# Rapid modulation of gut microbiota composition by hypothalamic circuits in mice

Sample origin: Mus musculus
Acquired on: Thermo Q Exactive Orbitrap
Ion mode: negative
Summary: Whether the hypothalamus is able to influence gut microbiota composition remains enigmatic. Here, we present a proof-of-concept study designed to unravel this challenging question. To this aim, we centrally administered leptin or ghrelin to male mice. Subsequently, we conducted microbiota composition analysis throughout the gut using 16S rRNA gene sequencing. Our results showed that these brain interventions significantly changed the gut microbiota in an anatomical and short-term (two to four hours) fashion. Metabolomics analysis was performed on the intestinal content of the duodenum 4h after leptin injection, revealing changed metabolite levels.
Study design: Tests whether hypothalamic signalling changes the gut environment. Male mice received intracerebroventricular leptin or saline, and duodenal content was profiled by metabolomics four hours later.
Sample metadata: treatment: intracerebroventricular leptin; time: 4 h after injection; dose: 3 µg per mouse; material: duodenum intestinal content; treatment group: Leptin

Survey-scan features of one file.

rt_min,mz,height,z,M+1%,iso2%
6.72,740.5235,3.5e5,-,-,-
6.72,452.3032,5.4e4,-,-,-
6.77,182.9977,1.9e5,-,-,-
6.77,134.0008,6.6e4,-,-,-
6.77,162.9834,6.2e4,-,-,-
6.83,175.0256,2.2e5,-,-,-
6.83,210.9839,9.2e4,-,-,-
6.83,243.1713,6.3e4,-,-,-
6.88,885.5523,6.3e5,-,-,-
6.88,857.5213,6.1e5,1,41,-
6.88,68.9957,4.1e5,-,-,-
6.88,887.5607,1.1e5,-,-,-
6.94,859.5343,3.7e5,-,-,-
6.94,152.9969,1.1e5,-,-,-
7.10,271.1275,1.6e5,-,-,-
7.15,514.5927,6.8e5,-,-,-
7.15,513.9673,4.7e5,1,35,-
7.15,128.6998,4.1e5,-,-,-
7.15,91.9902,2.9e5,-,-,-
7.15,482.2550,1.8e5,-,-,-
7.15,129.0734,1.4e5,-,-,-
7.21,496.2707,4.7e5,-,-,-
7.21,723.4799,4.3e5,2,60,-
7.21,79.9565,1.7e5,-,-,-
7.21,79.9549,1.6e5,-,-,-
7.21,129.0757,1.5e5,-,-,-
7.21,79.9532,1.1e5,-,-,-
7.26,498.2499,2.0e5,-,-,-
7.31,528.2620,6.6e5,-,-,-
7.31,706.3133,4.1e5,1,32,-
7.31,91.0272,2.0e5,-,-,-
7.37,160.0447,7.3e5,-,-,-
7.37,221.0306,4.0e5,-,-,-
7.37,241.9800,3.5e5,-,-,-
7.42,297.1269,5.9e5,-,-,-
7.42,132.9930,5.4e5,-,-,-
7.42,182.9829,3.0e5,-,-,-
7.42,82.9716,2.8e5,-,-,-
7.42,178.9780,2.4e5,-,-,-
7.42,177.0415,6.1e4,-,-,-
